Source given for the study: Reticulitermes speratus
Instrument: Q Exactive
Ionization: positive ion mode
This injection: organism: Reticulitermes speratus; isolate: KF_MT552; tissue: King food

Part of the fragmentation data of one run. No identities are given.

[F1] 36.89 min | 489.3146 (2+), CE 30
69.1883 / 57 | 72.5044 / 72 | 73.0286 / 115 | 80.0551 / 131 | 83.0860 / 69 | 87.0448 / 133 | 89.0605 / 999 | 91.5901 / 172 | 91.5958 / 118 | 95.0916 / 66 | 102.0681 / 132 | 124.0809 / 124 | 124.1522 / 74 | 124.7706 / 69 | 133.0865 / 628 | 155.0991 / 90 | 172.5470 / 69 | 177.1125 / 275 | 260.8465 / 69 | 402.8835 / 75 | 465.9626 / 75 | 487.6592 / 76

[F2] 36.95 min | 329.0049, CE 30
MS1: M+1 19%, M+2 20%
98.9848 / 999 | 159.0424 / 45 | 174.9925 / 77 | 176.9896 / 40 | 184.9694 / 90

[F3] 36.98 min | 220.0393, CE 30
57.0707 / 552 | 59.0500 / 668 | 87.0451 / 714 | 89.0602 / 930 | 101.0602 / 953 | 105.0704 / 550 | 118.9429 / 436 | 121.0658 / 478 | 133.1015 / 439 | 135.9460 / 858 | 136.0018 / 597 | 136.9534 / 653 | 141.0915 / 584 | 153.9564 / 607 | 155.0326 / 678 | 159.1177 / 468 | 159.9698 / 453 | 161.1327 / 834 | 167.0708 / 409 | 177.9569 / 792 | 191.8686 / 403 | 205.1589 / 999

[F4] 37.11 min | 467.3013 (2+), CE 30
67.1217 / 38 | 73.0289 / 119 | 74.6613 / 49 | 80.0551 / 78 | 80.5701 / 45 | 87.0451 / 123 | 89.0606 / 999 | 91.5912 / 97 | 91.5962 / 54 | 102.0681 / 165 | 105.4099 / 48 | 105.4704 / 52 | 106.5446 / 49 | 107.0709 / 55 | 112.4145 / 52 | 133.0863 / 705 | 154.4531 / 48 | 155.0999 / 81 | 177.1125 / 299 | 216.2402 / 57 | 370.1104 / 60 | 474.7610 / 55

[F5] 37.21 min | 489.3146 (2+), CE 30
73.0293 / 76 | 73.0655 / 62 | 87.0445 / 136 | 89.0606 / 999 | 91.5945 / 93 | 97.0653 / 82 | 102.0680 / 106 | 124.0812 / 94 | 133.0864 / 847 | 140.4041 / 70 | 155.0997 / 93 | 177.1126 / 185 | 221.1386 / 139 | 286.3047 / 75 | 500.6862 / 73 | 529.7289 / 82 | 881.9305 / 88

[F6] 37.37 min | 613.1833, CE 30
73.0474 / 349 | 77.0349 / 142 | 91.0581 / 999 | 95.0863 / 188 | 148.0902 / 180 | 167.0553 / 200 | 240.0961 / 285 | 241.0929 / 201 | 261.0275 / 178 | 280.0156 / 176 | 285.0109 / 452 | 286.0110 / 270 | 287.0081 / 289 | 288.0096 / 199 | 299.0630 / 206 | 300.0645 / 292 | 301.0592 / 384 | 302.0584 / 205 | 355.0700 / 444 | 356.0718 / 235 | 357.0686 / 607 | 358.0677 / 423

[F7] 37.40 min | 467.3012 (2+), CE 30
73.0290 / 96 | 80.0553 / 107 | 87.0447 / 125 | 89.0606 / 999 | 91.5921 / 94 | 102.0681 / 106 | 113.0599 / 47 | 121.2714 / 43 | 124.0812 / 75 | 131.0705 / 75 | 133.0862 / 787 | 134.0892 / 46 | 155.0994 / 87 | 177.1129 / 332 | 178.7895 / 47 | 199.1259 / 77 | 214.2930 / 44 | 221.1391 / 62 | 283.1774 / 55 | 683.3207 / 49 | 819.8379 / 51 | 922.5438 / 50

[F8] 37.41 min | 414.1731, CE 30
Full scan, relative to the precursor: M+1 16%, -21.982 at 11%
50.9060 / 70 | 123.0809 / 72 | 226.9681 / 264 | 251.0035 / 611 | 269.0141 / 999 | 270.0156 / 116 | 287.0255 / 134 | 311.0606 / 153 | 334.2311 / 88 | 402.7450 / 84

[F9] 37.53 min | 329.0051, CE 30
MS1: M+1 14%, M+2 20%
98.9847 / 999 | 159.0424 / 41 | 174.9922 / 78 | 176.9891 / 39 | 184.9701 / 79

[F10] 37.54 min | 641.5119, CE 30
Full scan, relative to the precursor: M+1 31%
70.9406 / 394 | 126.0334 / 469 | 204.8596 / 477 | 288.6897 / 483 | 430.9356 / 546 | 555.3257 / 530 | 641.5089 / 999

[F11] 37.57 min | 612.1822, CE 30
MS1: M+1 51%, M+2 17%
73.0476 / 251 | 81.0102 / 82 | 91.0582 / 999 | 122.1052 / 95 | 137.1341 / 83 | 167.0557 / 405 | 239.0957 / 429 | 240.0958 / 280 | 241.0933 / 194 | 285.0108 / 317 | 286.0106 / 321 | 287.0068 / 271 | 299.0640 / 500 | 300.0627 / 220 | 301.0594 / 145 | 311.2603 / 132 | 355.0692 / 600 | 356.0713 / 517 | 357.0682 / 676 | 358.0633 / 121 | 420.9951 / 189

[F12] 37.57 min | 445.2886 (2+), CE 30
69.0708 / 63 | 73.0289 / 83 | 73.0657 / 56 | 80.0552 / 176 | 87.0447 / 159 | 89.0605 / 999 | 91.5915 / 169 | 91.5968 / 82 | 102.0682 / 148 | 121.1016 / 52 | 124.0810 / 66 | 133.0863 / 751 | 155.0993 / 128 | 164.1450 / 51 | 177.1131 / 252 | 199.1250 / 73 | 203.1286 / 303 | 267.5258 / 51 | 359.0294 / 107 | 384.2261 / 51 | 459.9357 / 53 | 890.0521 / 63

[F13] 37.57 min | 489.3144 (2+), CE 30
70.0264 / 66 | 80.0550 / 106 | 87.0447 / 210 | 89.0605 / 999 | 91.5899 / 137 | 91.5960 / 185 | 98.3575 / 64 | 99.2238 / 69 | 102.0681 / 150 | 102.9307 / 64 | 115.0761 / 124 | 118.4504 / 68 | 121.8153 / 62 | 133.0861 / 820 | 177.1127 / 218 | 177.5871 / 69 | 200.0790 / 79 | 243.3478 / 74 | 286.6495 / 70

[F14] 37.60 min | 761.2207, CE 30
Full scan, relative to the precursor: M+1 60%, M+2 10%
60.0679 / 173 | 73.0475 / 342 | 91.0578 / 712 | 93.0551 / 194 | 167.0561 / 685 | 169.0528 / 288 | 225.0433 / 313 | 239.0954 / 610 | 246.8261 / 210 | 299.0609 / 975 | 300.0617 / 788 | 301.0603 / 999 | 359.0293 / 484 | 361.0264 / 800 | 362.0286 / 225 | 503.9809 / 243 | 619.5657 / 297

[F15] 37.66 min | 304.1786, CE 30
69.0707 / 257 | 111.1174 / 999 | 112.1207 / 86 | 199.1696 / 77

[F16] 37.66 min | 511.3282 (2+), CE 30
87.0447 / 193 | 89.0605 / 999 | 91.5946 / 514 | 133.0860 / 596 | 141.6507 / 153 | 177.1123 / 325 | 195.0399 / 138 | 292.6057 / 191 | 431.1459 / 175 | 449.8479 / 181 | 508.6935 / 181

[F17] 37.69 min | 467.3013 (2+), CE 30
73.0288 / 95 | 73.0658 / 66 | 80.0554 / 82 | 87.0447 / 175 | 89.0606 / 999 | 91.5936 / 170 | 102.0682 / 112 | 124.0816 / 65 | 133.0863 / 969 | 177.1124 / 269 | 177.6121 / 67 | 260.5562 / 65 | 430.1356 / 68

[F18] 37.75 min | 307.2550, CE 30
69.0708 / 332 | 70.0740 / 211 | 111.1175 / 999 | 112.1207 / 797 | 113.1241 / 276 | 200.1737 / 39 | 201.1752 / 66

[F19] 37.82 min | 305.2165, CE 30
69.0707 / 284 | 111.1174 / 999 | 112.1207 / 195 | 199.1696 / 65

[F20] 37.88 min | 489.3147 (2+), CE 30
73.0291 / 90 | 84.6097 / 50 | 87.0448 / 136 | 89.0606 / 999 | 91.5942 / 397 | 95.0864 / 61 | 95.4923 / 57 | 102.0681 / 155 | 106.4760 / 59 | 108.1136 / 53 | 109.1020 / 52 | 124.0812 / 93 | 133.0863 / 821 | 134.0899 / 115 | 146.0942 / 92 | 177.1121 / 290 | 197.7969 / 63 | 345.0245 / 68 | 397.1607 / 66 | 435.5904 / 60 | 966.9993 / 70

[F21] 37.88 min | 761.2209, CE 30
73.0476 / 229 | 91.0579 / 684 | 145.1267 / 215 | 160.1658 / 255 | 164.1672 / 293 | 167.0553 / 351 | 225.0430 / 236 | 239.0955 / 306 | 296.7740 / 373 | 299.0616 / 999 | 300.0625 / 426 | 301.0600 / 315 | 325.2530 / 247 | 343.0052 / 280 | 360.0284 / 342 | 361.0280 / 388 | 619.5658 / 772 | 620.5682 / 551 | 643.4314 / 284 | 687.2261 / 294

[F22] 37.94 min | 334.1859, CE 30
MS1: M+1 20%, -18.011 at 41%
53.0217 / 287 | 73.0298 / 302 | 85.0655 / 329 | 89.0604 / 492 | 95.0862 / 438 | 97.0654 / 999 | 99.0448 / 381 | 101.0605 / 964 | 109.0657 / 374 | 113.0604 / 792 | 115.0761 / 656 | 123.0812 / 621 | 131.1343 / 381 | 149.0237 / 832 | 250.9328 / 724

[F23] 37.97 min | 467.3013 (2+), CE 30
68.2574 / 39 | 73.0293 / 98 | 73.0651 / 44 | 80.0552 / 71 | 87.0449 / 102 | 89.0605 / 999 | 91.5918 / 106 | 91.5969 / 44 | 99.0452 / 63 | 102.0683 / 172 | 109.4822 / 40 | 109.5494 / 48 | 119.0039 / 46 | 124.0812 / 57 | 131.0715 / 53 | 132.3113 / 42 | 133.0863 / 736 | 139.7707 / 48 | 146.0938 / 52 | 154.7520 / 41 | 177.1124 / 304 | 196.7404 / 43

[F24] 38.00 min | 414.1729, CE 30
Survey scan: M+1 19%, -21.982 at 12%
86.8880 / 73 | 123.0804 / 107 | 186.9367 / 107 | 201.9238 / 107 | 210.9721 / 88 | 226.9675 / 374 | 251.0045 / 448 | 269.0139 / 999 | 287.0241 / 135 | 311.0590 / 124 | 359.0487 / 93

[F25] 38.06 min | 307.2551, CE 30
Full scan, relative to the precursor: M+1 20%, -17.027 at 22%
69.0707 / 390 | 70.0741 / 200 | 71.0499 / 32 | 71.0775 / 38 | 83.0863 / 30 | 101.0601 / 30 | 111.1174 / 999 | 112.1207 / 833 | 113.1240 / 321 | 171.1386 / 32 | 200.1729 / 48 | 201.1762 / 78

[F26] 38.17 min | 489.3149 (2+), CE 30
73.0289 / 97 | 80.0553 / 209 | 87.0447 / 177 | 89.0605 / 999 | 91.5918 / 381 | 102.0680 / 173 | 102.3708 / 89 | 106.4871 / 88 | 113.0601 / 95 | 131.6048 / 94 | 133.0862 / 944 | 146.0943 / 108 | 177.1125 / 288 | 268.0902 / 90 | 282.0030 / 96 | 332.6303 / 91 | 424.9012 / 94 | 782.5942 / 115

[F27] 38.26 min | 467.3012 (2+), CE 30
73.0289 / 106 | 80.0547 / 75 | 87.0446 / 130 | 89.0606 / 999 | 91.5887 / 65 | 91.5949 / 228 | 97.0650 / 45 | 102.0683 / 126 | 122.4462 / 43 | 124.0812 / 92 | 131.0707 / 61 | 133.0863 / 737 | 134.0899 / 67 | 143.8723 / 55 | 155.0995 / 98 | 166.5352 / 45 | 177.1133 / 284 | 199.1252 / 46 | 271.6711 / 48 | 365.3040 / 50 | 412.3377 / 49 | 817.9752 / 58

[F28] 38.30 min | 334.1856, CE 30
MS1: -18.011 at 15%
69.0707 / 637 | 97.0651 / 649 | 99.0443 / 606 | 101.0603 / 932 | 111.1175 / 669 | 113.0601 / 999 | 115.0757 / 482 | 126.9604 / 499 | 149.0242 / 918 | 193.1246 / 443 | 205.0323 / 457 | 232.9242 / 813 | 250.9348 / 776 | 280.0302 / 518

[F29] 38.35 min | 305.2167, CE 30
69.0707 / 303 | 70.0741 / 36 | 111.1174 / 999 | 112.1207 / 208 | 199.1695 / 68

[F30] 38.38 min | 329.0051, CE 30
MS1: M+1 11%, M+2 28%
98.9847 / 999 | 159.0421 / 54 | 174.9926 / 91 | 176.9895 / 50 | 184.9702 / 77

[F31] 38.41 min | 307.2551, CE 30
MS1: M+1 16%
69.0708 / 374 | 70.0741 / 171 | 71.0500 / 40 | 111.1174 / 999 | 112.1207 / 767 | 113.1240 / 290 | 199.1695 / 39 | 200.1735 / 40 | 201.1762 / 63

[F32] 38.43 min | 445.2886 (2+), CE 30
69.0708 / 85 | 73.0291 / 125 | 80.0550 / 248 | 87.0446 / 79 | 89.0606 / 999 | 91.0577 / 80 | 91.5949 / 186 | 99.0444 / 112 | 102.0680 / 113 | 124.0810 / 95 | 133.0862 / 944 | 139.1119 / 79 | 167.0569 / 126 | 177.1122 / 328 | 203.1285 / 355 | 204.1321 / 134 | 221.1392 / 162 | 222.7847 / 83 | 232.3935 / 77 | 268.3861 / 81 | 359.0294 / 160 | 510.3767 / 78

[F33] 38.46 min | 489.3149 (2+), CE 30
69.4614 / 57 | 73.0293 / 75 | 75.3150 / 58 | 80.0554 / 98 | 87.0448 / 108 | 89.0606 / 999 | 91.5941 / 383 | 100.4495 / 60 | 102.0681 / 133 | 124.0808 / 77 | 133.0861 / 615 | 138.7360 / 63 | 155.0989 / 124 | 156.9850 / 64 | 177.1125 / 257 | 187.0376 / 74 | 209.6469 / 69 | 296.3815 / 75 | 303.6282 / 66 | 408.4683 / 79 | 503.1685 / 114 | 576.2106 / 70

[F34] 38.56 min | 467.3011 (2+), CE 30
73.0292 / 69 | 73.0657 / 60 | 80.0555 / 86 | 87.0447 / 62 | 89.0605 / 999 | 91.2349 / 54 | 91.5909 / 152 | 91.5962 / 69 | 102.0679 / 111 | 124.0808 / 59 | 131.0708 / 89 | 133.0862 / 776 | 146.0945 / 80 | 155.0996 / 104 | 177.1123 / 296 | 197.1669 / 57 | 246.8793 / 52 | 281.5508 / 61 | 284.6041 / 51 | 378.2949 / 50 | 520.1047 / 60 | 742.0152 / 67

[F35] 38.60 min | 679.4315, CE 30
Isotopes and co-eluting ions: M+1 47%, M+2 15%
54.9936 / 38 | 166.1581 / 48 | 343.0533 / 56 | 399.1165 / 146 | 425.1003 / 52 | 455.1817 / 402 | 456.1849 / 90 | 495.2661 / 120 | 511.2437 / 999 | 512.2474 / 308 | 546.4827 / 48 | 551.3318 / 67 | 554.9653 / 47

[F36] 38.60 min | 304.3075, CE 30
69.0707 / 274 | 111.1174 / 999 | 112.1207 / 89 | 199.1695 / 71

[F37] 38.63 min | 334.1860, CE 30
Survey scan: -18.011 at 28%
61.0432 / 324 | 89.0606 / 419 | 97.0656 / 839 | 101.0599 / 721 | 109.0652 / 350 | 111.0812 / 568 | 123.0806 / 377 | 130.0642 / 322 | 133.0199 / 326 | 149.0238 / 999

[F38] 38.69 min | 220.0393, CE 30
57.0708 / 412 | 85.0653 / 377 | 87.0445 / 512 | 89.0603 / 999 | 95.0496 / 451 | 101.0600 / 458 | 111.0813 / 408 | 118.9433 / 602 | 121.0652 / 426 | 135.9455 / 520 | 136.9530 / 570 | 153.9567 / 700 | 155.0322 / 887 | 159.1170 / 471 | 175.1482 / 588 | 179.0010 / 492 | 185.0832 / 408 | 203.1441 / 468 | 203.1802 / 485 | 205.1594 / 799

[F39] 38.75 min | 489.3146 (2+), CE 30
73.0290 / 114 | 80.0553 / 113 | 85.0075 / 61 | 87.0446 / 132 | 89.0605 / 999 | 91.5913 / 244 | 93.4437 / 65 | 102.0683 / 119 | 113.0605 / 76 | 118.8070 / 76 | 129.3534 / 79 | 129.7402 / 77 | 130.9915 / 67 | 131.3102 / 74 | 133.0863 / 755 | 149.1173 / 96 | 155.0990 / 104 | 177.1126 / 256 | 300.0779 / 77 | 302.7060 / 77 | 555.1858 / 83 | 641.4519 / 83

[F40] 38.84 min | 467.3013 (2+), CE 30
68.1219 / 53 | 73.0292 / 120 | 75.3841 / 48 | 78.1019 / 52 | 78.8353 / 53 | 80.0554 / 91 | 87.0448 / 168 | 89.0605 / 999 | 91.5929 / 116 | 99.4337 / 47 | 102.0681 / 120 | 124.0804 / 60 | 133.0864 / 940 | 149.1176 / 73 | 155.0993 / 108 | 177.1122 / 306 | 221.1387 / 95 | 234.5914 / 54 | 283.1735 / 95 | 760.1984 / 66 | 849.0647 / 66 | 912.9658 / 64

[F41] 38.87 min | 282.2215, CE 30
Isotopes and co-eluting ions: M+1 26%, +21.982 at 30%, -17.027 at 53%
57.0705 / 48 | 74.9243 / 37 | 95.0855 / 42 | 106.9516 / 47 | 109.1014 / 57 | 135.9449 / 49 | 149.0240 / 54 | 150.0272 / 66 | 174.9764 / 74 | 177.1658 / 44 | 179.0704 / 43 | 223.0636 / 92 | 225.0430 / 75 | 282.2220 / 999

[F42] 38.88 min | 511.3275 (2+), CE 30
78.1469 / 192 | 80.0828 / 233 | 85.9716 / 220 | 88.3627 / 198 | 89.0602 / 999 | 91.5933 / 599 | 100.5210 / 185 | 100.5470 / 231 | 112.7645 / 193 | 133.0860 / 679 | 177.1126 / 303 | 208.6057 / 215 | 321.9695 / 251 | 395.2616 / 273 | 554.5078 / 225 | 686.4924 / 253

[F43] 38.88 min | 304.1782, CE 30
69.0707 / 259 | 111.1174 / 999 | 112.1207 / 79 | 199.1696 / 73

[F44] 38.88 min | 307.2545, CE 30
69.0708 / 362 | 70.0741 / 188 | 71.0772 / 38 | 111.1175 / 999 | 112.1208 / 783 | 113.1241 / 306 | 199.1701 / 33 | 200.1731 / 53 | 201.1752 / 85

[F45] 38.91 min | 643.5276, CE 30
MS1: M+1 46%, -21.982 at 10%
63.9904 / 191 | 109.1019 / 247 | 118.0509 / 218 | 156.8679 / 245 | 257.0774 / 230 | 324.6898 / 286 | 339.2901 / 327 | 643.5238 / 999

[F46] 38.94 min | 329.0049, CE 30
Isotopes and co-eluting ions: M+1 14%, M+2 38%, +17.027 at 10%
98.9848 / 999 | 116.9953 / 33 | 159.0422 / 52 | 174.9928 / 89 | 176.9894 / 56 | 184.9692 / 68

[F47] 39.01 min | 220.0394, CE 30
57.0706 / 516 | 59.0502 / 510 | 71.0496 / 517 | 81.0709 / 398 | 87.0448 / 792 | 95.0494 / 487 | 97.0654 / 443 | 101.0601 / 803 | 105.0709 / 375 | 118.9426 / 526 | 135.9459 / 657 | 136.9534 / 779 | 153.9566 / 635 | 155.0327 / 999 | 161.1331 / 465 | 167.1085 / 486 | 175.1489 / 410 | 177.9568 / 924 | 205.1593 / 953

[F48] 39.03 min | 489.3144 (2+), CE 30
80.0552 / 105 | 80.8297 / 84 | 87.0447 / 114 | 89.0606 / 999 | 91.5940 / 355 | 101.6571 / 89 | 102.0684 / 151 | 107.9274 / 97 | 133.0861 / 786 | 134.0898 / 96 | 145.3745 / 95 | 147.7624 / 123 | 158.9200 / 99 | 177.1128 / 240 | 222.1239 / 91 | 244.8832 / 94 | 285.6496 / 114 | 294.7414 / 99 | 333.5397 / 93 | 435.4854 / 97 | 443.5727 / 117 | 474.2646 / 102

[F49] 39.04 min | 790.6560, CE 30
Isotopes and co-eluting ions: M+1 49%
67.0549 / 675 | 81.0712 / 636 | 97.8876 / 508 | 109.1020 / 952 | 135.0978 / 537 | 225.0941 / 575 | 408.4591 / 619 | 491.3727 / 999

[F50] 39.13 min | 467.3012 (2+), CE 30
73.0290 / 145 | 80.0551 / 154 | 87.0445 / 139 | 89.0606 / 999 | 90.5958 / 53 | 91.5940 / 86 | 91.7452 / 45 | 102.0680 / 115 | 124.0808 / 81 | 133.0863 / 609 | 177.1125 / 231 | 221.1395 / 60 | 641.4803 / 54 | 759.2286 / 55

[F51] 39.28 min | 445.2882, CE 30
71.0865 / 96 | 80.0553 / 99 | 87.0450 / 71 | 89.0605 / 999 | 91.0578 / 89 | 96.0241 / 60 | 99.9034 / 58 | 102.0679 / 90 | 124.0816 / 59 | 133.0861 / 550 | 177.1126 / 168 | 203.1285 / 209 | 219.8122 / 60 | 359.0303 / 88 | 359.2293 / 72

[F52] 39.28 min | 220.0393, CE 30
52.9882 / 317 | 71.0495 / 368 | 81.0710 / 359 | 87.0449 / 346 | 89.0603 / 682 | 95.0862 / 636 | 101.0604 / 520 | 118.9432 / 521 | 135.9464 / 522 | 136.9538 / 554 | 153.9569 / 635 | 155.0327 / 796 | 155.9342 / 374 | 159.1182 / 353 | 161.1334 / 359 | 163.1118 / 417 | 177.9570 / 698 | 179.0000 / 363 | 201.1640 / 387 | 205.1595 / 999

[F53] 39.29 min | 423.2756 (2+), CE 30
78.5367 / 170 | 82.9228 / 169 | 89.0605 / 999 | 91.5925 / 592 | 123.3888 / 189 | 127.1118 / 202 | 128.1146 / 177 | 133.0864 / 628 | 149.0240 / 256 | 155.0996 / 235 | 158.8547 / 189 | 167.0327 / 197 | 177.1123 / 251 | 192.4984 / 168 | 251.0468 / 305 | 308.9726 / 195 | 349.6117 / 189 | 406.1268 / 202 | 470.6307 / 181 | 487.6958 / 165 | 511.7442 / 221 | 517.1626 / 221

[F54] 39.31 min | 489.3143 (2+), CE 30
80.0554 / 105 | 87.0449 / 75 | 89.0606 / 769 | 91.5942 / 275 | 97.1485 / 79 | 102.0682 / 160 | 115.0757 / 76 | 133.0863 / 709 | 177.1124 / 191 | 275.5742 / 79 | 322.7888 / 127 | 338.8040 / 215 | 339.8038 / 190 | 340.7989 / 999 | 358.8113 / 235 | 382.8443 / 110 | 385.7950 / 125 | 412.7792 / 120 | 429.8011 / 116 | 430.7950 / 582 | 448.8051 / 125 | 472.8450 / 115

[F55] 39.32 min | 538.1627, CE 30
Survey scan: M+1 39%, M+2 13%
73.0479 / 99 | 91.0579 / 249 | 149.0456 / 220 | 167.0558 / 630 | 168.0567 / 162 | 169.0525 / 148 | 223.0644 / 129 | 239.0955 / 168 | 241.0939 / 93 | 299.0617 / 999 | 300.0622 / 800 | 301.0602 / 881 | 302.0606 / 165 | 344.9757 / 119 | 345.9741 / 97 | 346.9741 / 131 | 416.0351 / 104 | 417.0365 / 147 | 423.8065 / 94 | 425.8288 / 353 | 481.8174 / 215 | 482.8203 / 109

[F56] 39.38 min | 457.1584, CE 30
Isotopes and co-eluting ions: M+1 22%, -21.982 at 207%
80.0521 / 87 | 83.0865 / 99 | 84.9869 / 81 | 90.9425 / 82 | 123.8942 / 78 | 159.8023 / 97 | 179.2164 / 86 | 457.1566 / 999

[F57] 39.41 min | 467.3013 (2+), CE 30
73.0292 / 137 | 80.0553 / 100 | 87.0447 / 109 | 89.0605 / 999 | 91.5896 / 108 | 91.5955 / 112 | 97.0654 / 65 | 102.0683 / 80 | 124.0814 / 56 | 129.5374 / 49 | 131.0713 / 49 | 133.0862 / 666 | 146.0941 / 61 | 155.1002 / 51 | 164.1050 / 46 | 177.1129 / 263 | 307.6942 / 60 | 362.1020 / 60 | 474.5372 / 54 | 508.7769 / 56 | 559.4915 / 50 | 654.5256 / 51

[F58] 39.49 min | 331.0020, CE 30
71.0496 / 33 | 98.9847 / 999 | 169.0869 / 93 | 176.9898 / 114 | 183.1008 / 42 | 193.2292 / 47 | 205.9176 / 67 | 223.0654 / 52 | 255.9984 / 39

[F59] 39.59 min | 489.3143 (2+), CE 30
80.0551 / 67 | 87.0445 / 149 | 89.0606 / 999 | 91.5936 / 150 | 99.0444 / 63 | 102.0680 / 100 | 124.0808 / 87 | 133.0862 / 719 | 142.2576 / 74 | 149.1179 / 83 | 165.2851 / 62 | 177.1128 / 304 | 183.6536 / 66 | 225.5665 / 69 | 280.0592 / 70 | 303.9834 / 72 | 320.4446 / 71 | 348.9087 / 74 | 415.5095 / 77 | 502.7642 / 80 | 735.6465 / 65 | 924.9682 / 73

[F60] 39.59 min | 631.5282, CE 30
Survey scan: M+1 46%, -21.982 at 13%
67.8932 / 758 | 99.0448 / 818 | 191.0072 / 808 | 359.3619 / 911 | 631.5245 / 999

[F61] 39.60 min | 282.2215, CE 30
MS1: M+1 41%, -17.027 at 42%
107.0509 / 46 | 110.0409 / 41 | 149.0230 / 55 | 151.0293 / 62 | 160.0803 / 49 | 165.2029 / 44 | 174.9770 / 44 | 195.0625 / 63 | 197.9919 / 46 | 217.0224 / 53 | 223.0644 / 123 | 225.0438 / 82 | 282.2218 / 999

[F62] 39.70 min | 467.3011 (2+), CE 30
73.0290 / 87 | 80.0558 / 93 | 85.4009 / 52 | 87.0448 / 133 | 89.0606 / 999 | 90.0637 / 65 | 91.5914 / 134 | 102.0682 / 127 | 104.4233 / 46 | 107.0708 / 66 | 121.8324 / 60 | 133.0863 / 805 | 155.0992 / 65 | 177.1129 / 262 | 187.0974 / 60 | 329.9950 / 61 | 351.9716 / 65 | 779.7015 / 63 | 815.7564 / 61

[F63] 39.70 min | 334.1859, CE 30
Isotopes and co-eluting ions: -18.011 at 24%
63.9247 / 257 | 69.0706 / 378 | 89.0602 / 360 | 89.9414 / 280 | 97.0654 / 900 | 99.0446 / 312 | 109.0651 / 308 | 113.0598 / 314 | 123.0808 / 307 | 139.0753 / 436 | 149.0240 / 999 | 169.0277 / 357 | 169.0860 / 375 | 232.9250 / 410 | 251.9188 / 297
